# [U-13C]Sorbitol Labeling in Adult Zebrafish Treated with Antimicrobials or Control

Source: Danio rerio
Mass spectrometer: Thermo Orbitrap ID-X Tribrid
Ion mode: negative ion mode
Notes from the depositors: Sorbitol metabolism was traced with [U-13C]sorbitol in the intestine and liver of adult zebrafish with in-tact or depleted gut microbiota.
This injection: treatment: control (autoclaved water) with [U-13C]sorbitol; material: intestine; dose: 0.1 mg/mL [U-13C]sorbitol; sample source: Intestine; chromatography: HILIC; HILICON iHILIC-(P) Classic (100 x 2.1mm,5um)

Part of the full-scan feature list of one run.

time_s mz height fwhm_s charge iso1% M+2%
789 341.025 4.1e3 5 - - -
790 114.936 3.8e4 11 - - -
790 149.944 5.5e3 63 - - -
790 272.000 3.8e3 8 - - -
790 174.986 3.5e3 13 - - -
790 168.981 1.9e4 7 - - -
792 261.072 5.7e3 7 - - -
792 243.062 3.5e3 7 - - -
792 99.007 3.6e4 4 - - -
792 116.035 3.6e3 17 - - -
793 250.039 3.1e4 7 - - -
793 120.038 1.9e4 8 - - -
793 162.940 4.1e3 5 - - -
794 129.019 6.1e3 8 - - -
795 103.040 2.3e4 3 - - -
795 248.975 4.2e3 7 - - -
796 304.079 7.5e3 7 1 14 -
796 89.025 1.2e5 4 1 2 -
797 158.994 2.2e4 4 - - -
797 141.020 1.9e4 39 - - -
797 114.980 1.2e4 7 - - -
797 247.059 3.4e3 8 - - -
798 173.009 1.1e4 6 - - -
798 247.057 4.5e3 7 - - -
798 116.072 5.8e3 5 - - -
799 132.947 3.5e3 4 - - -
799 252.892 3.4e3 8 - - -
800 89.025 7.5e4 7 - - -
800 78.959 4.9e4 4 - - -
800 156.984 1.2e4 3 - - -
800 141.014 5.0e3 2 - - -
801 505.990 8.5e4 7 1 8 3
801 180.030 1.3e4 14 - - -
801 255.235 6.1e3 7 - - -
801 96.970 3.7e3 4 - - -
801 158.994 3.4e4 4 - - -
801 543.946 1.8e4 8 1 10 8
801 426.023 1.7e4 7 1 11 -
801 392.881 6.8e3 9 - - -
801 581.901 5.0e3 6 - - -
801 263.475 5.0e3 5 - - -
801 156.983 4.9e3 3 - - -
801 157.998 3.8e3 7 - - -
801 252.493 3.5e3 7 - - -
801 293.486 3.4e3 5 - - -
802 294.903 1.3e4 10 - - -
802 156.971 3.3e3 16 - - -
802 78.959 7.0e4 2 - - -
802 157.027 5.5e3 11 - - -
802 252.490 4.9e3 7 - - -
804 96.961 8.2e3 5 - - -
804 255.974 4.5e3 5 - - -
804 353.949 4.3e3 12 - - -
805 312.933 5.8e3 13 - - -
805 352.946 6.1e4 11 - - -
805 310.935 2.7e4 12 - - -
805 217.005 2.0e4 5 - - -
805 175.962 8.1e3 4 - - -
806 408.867 8.3e4 8 - - -
806 142.975 2.1e4 14 - - -
806 120.038 1.7e4 4 - - -
806 506.844 1.5e4 6 1 18 32
806 410.865 1.4e4 6 - - -
806 354.943 1.2e4 11 - - -
806 450.923 1.1e4 9 - - -
806 132.946 8.2e3 7 - - -
806 158.971 7.7e3 9 - - -
806 562.766 7.4e3 7 - - -
806 446.823 6.6e3 5 - - -
806 130.088 5.6e3 9 - - -
806 348.846 5.5e3 6 - - -
806 162.940 4.7e3 4 - - -
806 314.980 3.7e3 9 - - -
806 159.998 3.4e3 6 - - -
806 111.021 3.3e3 7 - - -
806 214.911 6.1e4 10 - - -
806 256.966 1.4e4 11 - - -
806 311.893 1.1e4 8 - - -
806 274.934 6.9e3 9 - - -
806 222.941 6.8e3 5 - - -
806 255.971 6.2e3 9 - - -
806 88.988 5.1e3 9 - - -
806 184.985 2.0e4 7 - - -
806 256.968 9.0e3 8 - - -
806 389.880 4.3e3 3 - - -
806 128.035 4.2e3 7 - - -
806 135.045 3.7e3 7 - - -
807 158.970 1.8e4 17 - - -
807 544.800 4.0e3 5 - - -
807 370.903 3.3e3 8 - - -
807 428.831 9.8e3 8 - - -
807 354.925 5.7e3 6 - - -
807 94.981 5.4e3 7 - - -
807 97.977 4.6e3 10 - - -
807 111.020 4.0e3 4 - - -
807 258.945 3.6e3 7 - - -
808 426.833 7.4e4 8 - - -
808 158.994 5.8e4 10 - - -
808 312.888 4.9e4 9 - - -
808 464.789 3.4e4 7 - - -
